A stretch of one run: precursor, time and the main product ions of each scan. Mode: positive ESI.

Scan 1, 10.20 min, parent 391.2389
m/e:
253.1667 347.1546 228.2404 187.0077 281.1721 167.0302 354.2521
INTENSITY:
100 93 82 71 68 64 64

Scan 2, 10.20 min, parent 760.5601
m/e:
503.3740 503.3501 475.3455 284.2789 467.3812 662.4360 394.3099 504.3746 481.3536 489.3763 579.5280 381.2202 461.3328 481.4487 496.3156 195.0916 605.4993 496.7627 506.4006 552.5084 184.9792 587.4737 661.3333 182.0882 551.5504 267.2691 714.6398 726.6650 165.0929 178.1108 339.1599 481.3913 533.3087
INTENSITY:
100 94 84 73 69 65 53 53 47 45 45 41 35 35 35 34 34 32 32 32 30 30 30 29 29 28 28 28 26 26 26 26 26

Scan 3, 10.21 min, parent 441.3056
m/e:
404.2832 358.1630 160.1257 402.2868 381.1164 188.1293 307.2440 293.8126 326.3140 280.2296 320.1700 360.1865 372.1613 195.1344 441.3046 399.1770
INTENSITY:
100 51 40 32 28 27 27 25 25 23 23 23 23 22 22 20

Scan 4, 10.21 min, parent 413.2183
m/e:
371.1722 372.1772 283.2731 172.1142 161.1293 375.1253 403.2774 260.0931 297.2784 301.1388 354.2432 290.0776 295.2610 337.1452
INTENSITY:
100 58 42 31 28 28 24 22 21 20 19 18 18 18

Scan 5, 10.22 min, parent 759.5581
m/e:
503.3941 503.3767 489.3647 363.1801 489.3457 566.5609 475.3454 490.4795 587.4791 181.0826 587.5327 579.5562 419.2812 430.3148 439.3631 475.3300 516.7803 650.9626 309.0419 209.1138 329.2277 321.1633 499.5640 165.1627 352.2519 628.5214 579.5388 626.5721 171.1403 686.5731 719.4682 321.2412 377.2336 482.3729 491.3267 557.3408
INTENSITY:
100 71 41 40 37 34 33 31 30 28 28 26 25 23 22 20 20 20 20 19 19 17 17 16 16 16 16 16 15 15 15 14 14 14 14 14

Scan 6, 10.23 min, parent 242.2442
m/e:
200.1982 210.8448 192.1417 200.2075 189.1259 200.9738 221.2260 227.1601
INTENSITY:
100 36 27 23 20 20 20 19

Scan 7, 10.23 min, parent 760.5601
m/e:
357.1542 587.5172 746.1893 477.3484 627.4557 475.3356 581.5400 477.3169 579.5502 620.5280 629.3840 440.6904 439.2925 532.4659 490.3564 565.5108 692.6121 210.1306 383.3021 503.4398 504.4097 181.0891 403.3171 153.0334 252.1549 386.1411 467.3969 503.3752 517.3823 545.4216 600.5484 209.1108 449.3667 457.3398 478.1062 482.3738
INTENSITY:
100 43 41 40 40 35 35 32 29 29 29 27 25 25 24 24 24 23 23 23 23 22 22 21 20 20 20 19 19 19 19 18 18 18 18 18

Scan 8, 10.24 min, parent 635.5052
m/e:
635.5075 283.2747 511.1946
INTENSITY:
100 28 26

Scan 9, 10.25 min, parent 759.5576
m/e:
503.3913 475.3424 504.3799 476.3667 503.3615 497.3239 587.5032 509.8029 693.1343 601.5129 209.1133 293.2079 490.3708 551.3793 567.5461 532.4843 237.1116 696.8194 406.2658 565.5394 725.5066 713.5927 435.2826 574.4740 602.1064 185.0715 282.2770 587.9573 541.2896 694.4672 477.3507 453.3495 494.9393 518.4590 579.5429 639.0989
INTENSITY:
100 75 55 54 53 41 35 33 32 29 28 28 27 27 25 22 22 22 21 21 21 20 20 20 19 17 17 17 17 17 16 15 15 15 15 15

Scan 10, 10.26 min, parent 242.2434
m/e:
206.1210 200.2077 203.0651 203.0738 206.9396 173.0741 227.1806
INTENSITY:
100 89 68 68 68 64 64

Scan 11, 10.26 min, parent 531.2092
m/e:
283.2715 411.3104 412.3029 443.2998 450.1984 329.0846 383.3229 403.3799 485.3342 495.3412 492.3297 324.3089 429.2935 191.1022 232.0970 451.3043 417.3116 195.0954 319.1494 386.1348 513.1957
INTENSITY:
100 77 69 62 49 41 41 41 39 38 36 34 34 33 33 33 31 30 30 30 30

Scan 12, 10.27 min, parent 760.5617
m/e:
181.0821 475.3472 439.3375 565.5070 322.2330 503.3764 691.6177 434.0417 482.4019 293.2150 449.4439 547.3458 656.8284 635.2725 711.5104 546.4164 153.1642 492.3286 151.0750 212.9915 490.3554 551.5411 252.1256 509.3603 481.3828 477.3600 586.8690 591.4778 254.0757 593.5563 618.2861 279.1066 489.3673 282.2713 332.1979 602.5361
INTENSITY:
100 61 57 54 52 48 48 46 46 38 36 36 35 34 34 33 30 30 29 28 28 28 27 27 26 25 25 25 23 23 23 22 22 21 21 21

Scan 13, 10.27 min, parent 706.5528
m/e:
449.3080 377.2724 170.0562 668.6221 462.3441 245.2192 694.0278 430.3715 332.2356 448.3660 633.4300 704.6709 529.5050 695.0519 153.0756 337.2227 496.5702 702.3527 535.0941 250.1830 519.3845 573.5086 669.6076 237.1095 320.2433 323.2429 401.4333 567.0202 239.0933 439.3462 496.2645 533.4173 549.2706 575.3895
INTENSITY:
100 70 64 64 60 49 49 45 42 42 42 42 39 37 36 36 36 36 34 33 31 31 31 30 30 28 28 28 27 27 27 27 27 27

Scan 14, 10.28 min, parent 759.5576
m/e:
503.3729 579.5358 489.4250 475.3443 721.5245 489.3842 505.4059 213.1107 489.3510 503.8349 669.8896 475.3290 701.5419 718.5241 223.0928 481.3933 662.5422 371.1898 397.3167 631.5291 504.3767 517.4136 245.1087 548.3283 602.0581 747.3388 458.3294 503.9456 195.1013 221.1136 507.2914 673.4815 512.3403 559.4236 671.4755 209.1203
INTENSITY:
100 61 50 48 36 36 34 32 32 31 29 25 24 24 21 21 21 19 19 19 19 19 18 18 18 18 17 17 16 16 16 16 16 16 16 15

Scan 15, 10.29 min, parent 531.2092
m/e:
306.2909 283.2615 388.1719 357.1565 159.1181 496.3685 497.3729 357.1325 300.2371 434.3572 247.2959 378.2668 321.2064 364.1188 380.2517 411.2929 489.2271 497.3526
INTENSITY:
100 54 49 46 39 38 34 31 30 28 26 26 24 24 24 24 24 24

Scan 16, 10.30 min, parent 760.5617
m/e:
505.3833 541.7239 559.4052 503.3823 525.4940 475.3477 689.5330 181.0855 573.5264 191.1075 391.2517 477.3829 436.0407 447.3042 323.1805 531.4573 297.9751 407.8144 182.0878 409.3195 565.4969 195.1030 406.3188 449.2418 504.3869 480.1397 535.0042 461.3454 467.3846 607.3267 433.2509 579.5378 475.4400 197.0898 233.1155 257.2408
INTENSITY:
100 87 81 61 61 58 54 52 52 51 47 47 46 46 41 41 40 40 39 37 37 36 36 36 36 35 35 33 33 33 32 32 30 29 29 29

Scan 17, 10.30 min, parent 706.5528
m/e:
668.5990 519.0761 393.2389 533.4513 606.6071 307.1588 518.7678 383.0411 618.4742 646.6131 670.6161 355.3040 631.5237 410.2842 465.3172 213.1127 495.2821 250.1750 539.5952 551.3755 667.5349 320.8978 382.4477 335.1739 505.4178 633.4273 497.2770 552.3281 621.4314 404.2700 406.3123 561.2104 669.5985
INTENSITY:
100 58 55 53 52 51 51 45 44 41 41 38 38 37 37 35 35 34 34 34 34 31 31 30 30 30 28 28 28 27 27 27 27

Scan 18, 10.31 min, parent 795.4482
m/e:
493.2754 493.2925 494.2979 517.3735 518.2911 543.2745 538.8118 519.3040 543.2946 577.4515 307.2301 519.2889 494.2667 501.7082 185.0423 517.2704 339.9983 518.2709 571.4671 580.2225 630.4843 574.0145 364.2372 365.2014 488.2372 564.9118 594.4413 159.0675 159.1139 161.1362 492.8379 494.3237 555.4412 732.5596 171.1371 444.6875
INTENSITY:
100 54 28 28 28 21 16 15 14 13 13 12 12 12 12 12 11 10 9 9 9 9 8 8 8 8 8 7 7 7 7 7 7 7 7 7

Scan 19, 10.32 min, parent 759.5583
m/e:
503.3618 481.4013 602.5349 373.2460 504.3683 181.0803 476.3427 482.3908 601.5149 447.3090 488.5326 721.5598 489.3520 321.2417 475.3349 196.1066 555.3839 376.7628 511.4163 407.3189 517.3851 463.1793 531.4022 629.5587 225.2271 579.5457 181.0947 347.2194 352.2104 475.3511 552.5210 640.5019 747.1189 195.1087 503.3951 411.3123
INTENSITY:
100 74 68 55 49 44 44 38 38 35 35 35 34 34 33 33 33 32 32 31 26 25 25 25 24 24 23 23 23 23 23 23 23 22 22 21

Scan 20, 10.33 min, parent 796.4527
m/e:
543.2896 493.3006 161.1416 493.2724 493.2581 494.2768 544.2912 195.1071 221.1097 520.4427 257.9390 796.4449 521.3159 641.1248 750.8383 519.4348 736.6060 280.3083 496.2752 518.3163 544.3793 615.4315 293.2086 499.0403 713.5917 778.6651 151.0209 300.2882 379.2461 520.2988 529.4078 529.5867 557.4324 587.7504 633.4171 283.2279
INTENSITY:
100 84 67 64 59 56 51 40 37 37 36 36 35 33 33 32 32 31 31 31 31 29 28 28 28 27 25 25 25 25 25 25 25 25 25 24

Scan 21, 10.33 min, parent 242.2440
m/e:
186.2271 175.9662 202.9819 184.1329 186.0918 201.9619 157.0735 220.0047 160.9480 175.9472 200.2013
INTENSITY:
100 76 64 42 35 33 28 27 26 24 24

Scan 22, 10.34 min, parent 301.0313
m/e:
245.1131 231.1902 263.1313 185.1186 211.1414 213.0640 259.1315 218.0391 282.2810 152.1053
INTENSITY:
100 74 63 58 58 58 53 50 50 47

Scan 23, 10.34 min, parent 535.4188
m/e:
497.3910 367.1748 491.6727 292.1964 225.0387 252.2378 433.2689 516.4938 464.3076 347.2537 383.1635 415.0312 477.1692 222.1142 372.7336 435.8475 466.3218 483.2659 236.0562 335.2549
INTENSITY:
100 97 90 87 85 64 64 64 62 54 51 51 51 49 49 49 49 49 46 46

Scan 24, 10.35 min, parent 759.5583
m/e:
475.3384 531.4058 489.3745 181.0832 579.4587 181.0948 579.5443 603.5046 459.4387 643.6549 505.3780 725.5158 659.6302 281.0973 209.1095 476.3597 562.6515 258.2430 379.2809 505.3138 587.5410 503.3769 476.8644 495.4415 565.5351 616.5482 498.5803 499.0096 403.3144 425.3465 447.3087 477.3695 491.3322 495.2668 499.1160 587.5049
INTENSITY:
100 87 55 49 41 40 38 38 34 32 31 30 29 27 26 26 25 21 21 21 21 21 20 20 20 20 19 19 18 18 18 18 18 18 18 18

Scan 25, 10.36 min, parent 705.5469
m/e:
705.5565 401.2598 574.4912 668.6175 297.2070 383.1656 351.2532 580.4519 223.1227 670.6541 417.2798 466.4631 495.2587 386.2356 669.5997 365.2712 447.3523 472.3571 379.2786 477.3302 547.2848 668.5913 195.0630 336.3356 495.2729 517.4102 660.4576 668.5404 221.1479
INTENSITY:
100 44 35 34 33 33 30 30 29 27 26 26 26 25 25 22 22 22 21 21 21 21 19 19 19 19 19 19 18

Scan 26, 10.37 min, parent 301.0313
m/e:
184.1331 299.2896 265.2559 218.8855 183.0979 259.2162
INTENSITY:
100 57 54 51 49 49

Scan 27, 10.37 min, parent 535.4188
m/e:
363.2295 415.0350 224.1364 207.0738 294.2346 370.2239 401.2312 525.1714 436.7283 492.3413 282.2871 456.7535 250.1830 263.2317 193.1546 499.3266 282.0404 283.0529 326.3024 453.7549 464.3759 480.0062 326.9640 367.1121 462.3241 495.1913 249.1833 252.2666 255.9445 281.0474 325.2563 421.2498 500.3372
INTENSITY:
100 67 59 53 53 53 50 50 47 45 43 41 40 38 36 36 34 34 34 34 34 34 33 33 33 33 31 31 31 31 31 31 31

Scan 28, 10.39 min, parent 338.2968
m/e:
301.0775 321.3153 191.1827 205.1884 304.3085 284.1929 163.1502 282.0232 301.1668 296.3444 159.9742 220.9938 268.2641 177.1617 294.2985 300.7081 179.1807 282.2867 302.1722 303.3276 322.3229 155.1428 177.1703 262.7805 192.1798 237.0660 240.2226 303.3014 166.1555 167.1413 212.2003
INTENSITY:
100 32 11 7 6 4 3 3 3 3 3 3 3 3 3 3 2 2 2 2 2 2 2 2 2 2 2 2 2 2 2

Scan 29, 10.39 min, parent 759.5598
m/e:
503.3722 601.5330 181.0844 579.5342 475.3402 489.4064 565.5381 631.6689 489.3799 573.4815 499.8678 195.0923 603.4760 441.3182 509.4252 493.6559 593.5687 717.6109 476.3425 149.9883 385.2623 419.3070 427.2086 581.1230 181.0904 605.4482 492.2219 504.3577 518.4186 642.5060 235.1319 467.3869 581.5289 302.2195 450.3569 453.3654
INTENSITY:
100 76 76 63 46 39 39 39 36 36 34 32 31 30 30 28 27 27 26 23 23 22 22 22 21 21 20 20 20 20 19 19 19 18 18 18

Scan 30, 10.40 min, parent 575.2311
m/e:
363.2640 535.4680 455.2409 435.3702 452.3653 279.0377 445.4315 495.3132 337.6925 271.2354 338.3511 241.9917 252.1995 325.1862 475.3966 516.2971 269.2376 297.1878 455.3360 461.2604 464.3232 487.3260 533.4346 383.2811 422.2889 479.2560
INTENSITY:
100 95 57 49 49 46 46 44 43 39 39 38 38 34 34 34 33 31 31 31 31 31 31 30 30 30

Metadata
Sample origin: Zostera marina
Preparation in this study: Extracts dissolved in MeOH:water 1:1 at 1 mg/mL, 1 uL injected on Acquity UPLC HSS T3 C18 column, water/acetonitrile formic acid gradient, Xevo G2-XS QTOF, DDA MS/MS.
Method: UPLC-QTOF DDA MS/MS, 1 uL injection
Material: leaf
Extract: leaf surface, C18 solid-phase adsorption, methanol elution
Project: Zostera 171106 CDWpeak 150-1200mz
